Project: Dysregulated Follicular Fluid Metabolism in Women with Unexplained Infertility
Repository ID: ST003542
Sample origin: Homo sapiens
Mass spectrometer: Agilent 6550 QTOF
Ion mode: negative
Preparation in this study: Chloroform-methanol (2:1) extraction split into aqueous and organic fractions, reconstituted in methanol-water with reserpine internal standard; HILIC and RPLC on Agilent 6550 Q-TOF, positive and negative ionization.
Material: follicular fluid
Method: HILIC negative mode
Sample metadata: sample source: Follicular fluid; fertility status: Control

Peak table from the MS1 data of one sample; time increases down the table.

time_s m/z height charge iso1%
464 963.0238 4.1e2 - -
466 801.1229 1.2e3 - -
466 296.0259 8.4e2 - -
466 442.0626 8.2e2 - -
466 312.1650 7.9e2 - -
466 433.0616 7.8e2 - -
466 323.0200 5.8e2 - -
466 587.2901 5.7e2 - -
466 183.0248 5.4e2 - -
466 116.9935 5.0e2 - -
469 330.9113 1.1e3 - -
469 395.0927 9.9e2 - -
469 276.9255 8.9e2 - -
469 152.9841 7.2e2 - -
469 420.0905 6.7e2 - -
469 450.0614 5.6e2 - -
469 587.2964 5.5e2 - -
469 742.0820 4.6e2 - -
473 617.0518 1.0e3 - -
473 287.0630 7.6e2 - -
473 108.0422 6.3e2 - -
473 494.0561 4.5e2 - -
473 386.0632 4.4e2 - -
475 365.2381 1.4e3 - -
475 726.0840 1.2e3 - -
475 431.1143 1.1e3 - -
475 487.0491 1.0e3 - -
475 503.1523 8.2e2 - -
475 357.0757 8.0e2 - -
475 118.0262 8.0e2 - -
475 473.1698 7.9e2 - -
475 433.1584 7.3e2 - -
475 236.0967 4.7e2 - -
475 144.0358 4.4e2 - -
475 751.0102 4.2e2 - -
479 389.1091 1.3e3 - -
479 618.0633 9.0e2 - -
479 256.0533 8.2e2 - -
479 354.0511 7.0e2 - -
479 488.1565 6.8e2 - -
479 295.0211 5.9e2 - -
479 453.0665 5.4e2 - -
479 518.5561 4.9e2 - -
479 893.0207 4.0e2 - -
484 165.0158 8.7e2 - -
484 172.9536 8.0e2 - -
484 321.0629 6.9e2 - -
484 358.0097 6.8e2 - -
484 225.0396 5.6e2 - -
484 442.0572 5.4e2 - -
484 349.0777 5.0e2 - -
486 208.9289 9.2e2 - -
486 371.0976 8.7e2 - -
486 283.0370 5.2e2 - -
486 487.5583 4.4e2 - -
486 899.0324 4.1e2 - -
488 137.0295 1.5e3 - -
488 257.9186 1.0e3 - -
488 305.0211 7.5e2 - -
488 724.0706 7.3e2 - -
488 370.1103 6.4e2 - -
488 510.0519 5.8e2 - -
488 112.9827 5.4e2 - -
488 165.0348 5.3e2 - -
488 460.1609 5.0e2 - -
488 263.1004 5.0e2 - -
488 332.1044 4.4e2 - -
488 774.1413 3.8e2 - -
494 359.0900 1.5e3 - -
494 189.0194 7.0e2 - -
494 727.0887 5.8e2 - -
494 339.1215 5.2e2 - -
494 407.0786 5.2e2 - -
494 432.1277 5.1e2 - -
497 216.0935 1.2e3 - -
497 524.0603 8.4e2 - -
497 333.0982 7.7e2 - -
497 217.0210 5.8e2 - -
497 241.1035 5.7e2 - -
497 426.0848 5.6e2 - -
497 637.0590 5.3e2 - -
497 138.8565 5.1e2 - -
497 236.0995 4.7e2 - -
499 316.0544 1.1e3 - -
499 167.0168 8.8e2 - -
499 375.0917 8.0e2 - -
499 250.0688 7.4e2 - -
499 401.1252 7.3e2 - -
499 245.0897 6.3e2 - -
499 221.0619 5.6e2 - -
499 121.0256 5.3e2 - -
499 243.0529 5.3e2 - -
504 394.2723 8.0e2 - -
504 755.1273 6.0e2 - -
504 135.0256 5.6e2 - -
504 433.1647 5.4e2 - -
504 791.0236 4.6e2 - -
507 395.2668 1.2e3 - -
507 443.0881 9.6e2 - -
507 270.0353 7.8e2 - -
507 525.0542 7.2e2 - -
507 154.0577 6.7e2 - -
507 309.0395 6.0e2 - -
507 480.0632 4.8e2 - -
507 421.2178 4.5e2 - -
507 293.0930 3.7e2 - -
509 518.0535 9.5e2 - -
509 158.9747 7.0e2 - -
509 126.0199 5.8e2 - -
509 419.1150 5.8e2 - -
509 677.0795 5.5e2 - -
509 351.0878 5.4e2 - -
509 457.1806 5.3e2 - -
509 528.2182 5.1e2 - -
514 402.1325 9.5e2 - -
514 471.1596 8.8e2 - -
514 163.0168 5.8e2 - -
514 801.0325 5.2e2 - -
516 357.0805 9.7e2 - -
516 419.0656 8.4e2 - -
516 305.0272 6.9e2 - -
516 277.0434 6.6e2 - -
516 267.1386 6.4e2 - -
516 360.0969 4.7e2 - -
516 664.0863 4.6e2 - -
519 317.0199 1.1e3 - -
519 333.1024 8.3e2 - -
519 433.0585 7.3e2 - -
519 335.1189 6.7e2 - -
519 911.0266 4.2e2 - -
521 374.0785 1.6e3 - -
521 215.0245 8.3e2 - -
521 524.5603 6.7e2 - -
521 497.2425 5.3e2 - -
521 203.7943 4.9e2 - -
521 507.5535 4.3e2 - -
521 422.0852 3.7e2 - -
525 472.0583 6.1e2 - -
525 572.0616 5.3e2 - -
525 545.2414 5.0e2 - -
525 224.9991 4.5e2 - -
525 475.1746 3.7e2 - -
525 831.0148 3.6e2 - -
525 865.0225 3.5e2 - -
528 299.9460 7.3e2 - -
528 519.0622 4.5e2 - -
530 635.0460 1.6e3 - -
530 291.0316 6.6e2 - -
530 351.0834 6.4e2 - -
530 138.0159 5.9e2 - -
530 255.0113 5.6e2 - -
530 503.0676 5.4e2 - -
530 154.0111 3.9e2 - -
532 391.0892 1.3e3 - -
532 202.0491 1.2e3 - -
532 171.0150 1.1e3 - -
532 332.9086 7.5e2 - -
532 256.0508 6.7e2 - -
532 601.5170 6.0e2 - -
532 259.0178 5.8e2 - -
532 677.0772 5.3e2 - -
532 148.9871 5.2e2 - -
532 375.8928 4.6e2 - -
536 221.0059 7.9e2 - -
536 452.0714 5.3e2 - -
536 328.0109 4.8e2 - -
536 314.0250 4.2e2 - -
536 775.0301 3.7e2 - -
536 853.0236 3.4e2 - -
539 331.0988 1.2e3 - -
539 515.0529 1.2e3 - -
539 348.0816 1.1e3 - -
539 419.0707 8.0e2 - -
539 525.0560 6.8e2 - -
539 304.9391 5.7e2 - -
539 421.1496 4.9e2 - -
539 420.0811 4.9e2 - -
541 390.1181 1.2e3 - -
541 226.9635 1.2e3 - -
541 401.0700 7.7e2 - -
541 245.0353 6.2e2 - -
541 493.0580 6.2e2 - -
541 261.8863 5.8e2 - -
541 212.9227 5.8e2 - -
541 671.0618 5.3e2 - -
541 637.0667 4.9e2 - -
541 399.1056 4.7e2 - -
543 156.8615 7.3e2 - -
543 400.9906 5.3e2 - -
543 150.8850 5.0e2 - -
543 286.9274 4.9e2 - -
543 128.8880 4.1e2 - -
547 171.0102 9.4e2 - -
547 340.1954 6.7e2 - -
547 141.0625 6.7e2 - -
547 472.0513 5.8e2 - -
547 334.1362 5.5e2 - -
547 473.5617 5.5e2 - -
547 386.0667 4.2e2 - -
547 344.0343 4.0e2 - -
550 195.0350 1.5e3 - -
550 174.0532 6.8e2 - -
550 407.0781 5.7e2 - -
550 474.1998 4.9e2 - -
550 383.1703 4.8e2 - -
550 268.0769 4.6e2 - -
552 304.0548 1.5e3 1 31
552 238.0449 1.1e3 - -
552 257.9189 1.0e3 - -
552 370.1104 6.8e2 - -
552 260.9120 6.6e2 - -
552 481.0566 5.6e2 - -
552 241.1025 5.6e2 - -
552 165.8319 4.8e2 - -
552 138.8559 3.7e2 - -
553 473.0630 1.4e3 - -
553 525.0487 7.1e2 - -
553 424.0858 6.1e2 - -
553 221.8969 5.9e2 - -
553 375.0861 5.7e2 - -
553 460.1591 4.6e2 - -
557 259.9147 9.9e2 - -
557 457.1782 6.5e2 - -
557 457.0653 4.7e2 - -
557 729.0194 4.1e2 - -
560 435.0734 1.6e3 - -
560 473.1653 7.7e2 - -
560 526.0567 7.1e2 - -
560 332.0599 6.3e2 - -
560 472.0597 5.6e2 - -
560 318.0542 5.2e2 - -
560 504.1985 4.3e2 - -
560 825.0179 3.8e2 - -
562 163.0191 7.9e2 - -
562 295.0261 5.7e2 - -
562 572.0600 4.6e2 - -
563 310.0879 5.1e2 - -
563 466.0616 4.5e2 - -
564 371.0964 8.2e2 - -
564 321.0702 8.1e2 - -
564 108.0417 5.7e2 - -
564 774.1405 5.0e2 - -
564 797.0270 4.8e2 - -
564 929.0198 3.3e2 - -
566 414.1369 8.2e2 - -
566 510.0553 8.0e2 - -
566 126.9007 7.9e2 - -
566 711.0925 6.8e2 - -
566 412.1058 6.7e2 - -
566 437.0670 6.2e2 - -
566 305.0605 5.4e2 - -
566 191.0150 5.2e2 - -
566 449.0837 4.4e2 - -
566 651.0552 4.2e2 - -
570 290.0577 9.7e2 - -
570 316.0553 8.7e2 - -
570 159.0078 8.2e2 - -
570 294.1739 6.5e2 - -
570 321.0639 6.3e2 - -
570 151.8695 5.8e2 - -
570 474.1647 5.3e2 - -
570 263.1016 4.6e2 - -
570 813.0155 3.7e2 - -
573 251.0315 1.2e3 - -
573 431.1128 7.9e2 - -
573 289.0625 7.8e2 - -
573 843.1255 7.4e2 - -
573 573.2639 6.9e2 - -
573 378.0816 6.0e2 - -
573 219.0438 4.9e2 - -
573 601.5159 4.0e2 - -
575 524.5589 1.1e3 - -
575 451.5644 9.4e2 - -
575 295.0228 8.1e2 - -
575 473.5661 7.0e2 - -
575 501.0592 5.4e2 - -
575 458.0687 5.0e2 - -
575 791.0188 4.7e2 - -
575 450.5672 4.4e2 - -
576 218.0604 6.7e2 - -
576 187.0651 6.2e2 - -
576 318.0902 5.4e2 - -
576 472.5644 4.5e2 - -
576 129.0144 4.5e2 - -
576 426.0843 4.4e2 - -
576 717.0841 3.7e2 - -
577 442.0620 9.7e2 - -
577 215.0251 9.4e2 - -
577 841.1282 8.8e2 - -
577 617.0503 8.5e2 - -
577 201.0120 7.7e2 - -
577 237.0517 5.6e2 - -
577 334.1362 5.5e2 - -
577 360.0954 5.2e2 - -
577 634.1122 5.2e2 - -
577 459.0741 4.6e2 - -
577 422.0942 4.6e2 - -
577 339.0243 4.5e2 - -
577 364.0697 4.2e2 - -
577 855.0073 3.3e2 - -
581 234.9141 1.3e3 - -
581 362.1299 1.1e3 - -
581 190.9938 7.5e2 - -
581 220.0586 7.3e2 - -
583 827.1099 1.5e3 1 57
583 251.0292 1.2e3 - -
583 443.0816 8.2e2 - -
583 472.0557 7.2e2 - -
583 573.2536 6.8e2 - -
583 471.0649 6.2e2 - -
583 437.0611 5.3e2 - -
583 404.1331 4.5e2 - -
583 421.1444 4.5e2 - -
583 283.2585 4.4e2 - -
583 802.1290 4.2e2 - -
583 840.1377 3.5e2 - -
586 287.0654 9.1e2 - -
586 402.1222 7.7e2 - -
586 430.1245 7.1e2 - -
586 215.0168 6.8e2 - -
586 473.1733 6.6e2 - -
586 369.1731 6.0e2 - -
586 507.5526 5.9e2 - -
586 130.9614 4.2e2 - -
587 189.0184 1.2e3 - -
587 371.0970 8.9e2 - -
587 263.1002 4.8e2 - -
587 458.0608 4.7e2 - -
587 236.0987 4.5e2 - -
589 208.9281 1.4e3 - -
589 817.1268 7.8e2 - -
589 335.1190 7.6e2 - -
589 350.1155 7.4e2 - -
589 108.0417 6.4e2 - -
589 297.0764 6.4e2 - -
589 316.0514 6.1e2 - -
589 165.0160 5.9e2 - -
589 457.0657 5.1e2 - -
589 394.2703 4.2e2 - -
593 516.0479 1.4e3 - -
593 153.0153 9.5e2 - -
593 273.0290 8.6e2 - -
593 351.0864 6.9e2 - -
593 525.5546 5.3e2 - -
593 306.0557 5.1e2 - -
593 420.0902 4.8e2 - -
593 769.0322 4.2e2 - -
593 221.0606 4.1e2 - -
596 193.0496 9.3e2 - -
596 650.0653 9.2e2 - -
596 260.9135 6.1e2 - -
596 188.0514 5.2e2 - -
596 431.0792 4.9e2 - -
596 383.1727 4.7e2 - -
596 601.2309 4.5e2 - -
597 773.1376 9.2e2 - -
597 473.0575 8.6e2 - -
597 395.0870 7.1e2 - -
597 333.0989 7.1e2 - -
597 387.0900 5.0e2 - -
597 170.8423 3.4e2 - -
598 502.0625 6.6e2 2 81
598 354.1394 6.6e2 - -
598 360.1008 5.5e2 - -
598 121.0249 5.5e2 - -
598 330.0750 5.4e2 - -
598 276.9275 5.3e2 - -
598 333.0670 4.3e2 - -
599 518.0546 1.3e3 - -
599 277.0457 7.2e2 - -
599 408.0618 6.5e2 - -
599 755.1274 6.0e2 - -
599 494.0499 5.8e2 - -
599 365.0408 5.8e2 - -
599 349.0793 5.2e2 - -
599 449.0833 4.3e2 - -
604 137.0295 1.4e3 - -
604 842.1239 1.2e3 - -
604 423.0799 1.2e3 - -
604 573.2618 7.6e2 - -
604 232.0565 7.4e2 - -
604 361.0860 6.6e2 - -
604 150.8848 5.7e2 - -
604 258.0536 5.4e2 - -
604 443.1659 4.3e2 - -
607 275.0446 1.3e3 - -
607 525.0537 9.4e2 - -
607 245.0370 6.2e2 - -
607 314.1371 4.3e2 - -
608 316.0549 8.2e2 - -
608 401.1235 5.2e2 - -
608 187.0622 5.2e2 - -
608 217.0216 5.1e2 - -
608 234.8468 5.1e2 - -
608 375.8929 5.0e2 - -
608 481.0595 5.0e2 - -
608 725.0711 4.8e2 - -
608 358.0829 3.4e2 - -
609 450.0597 1.1e3 2 84
609 395.0914 8.6e2 - -
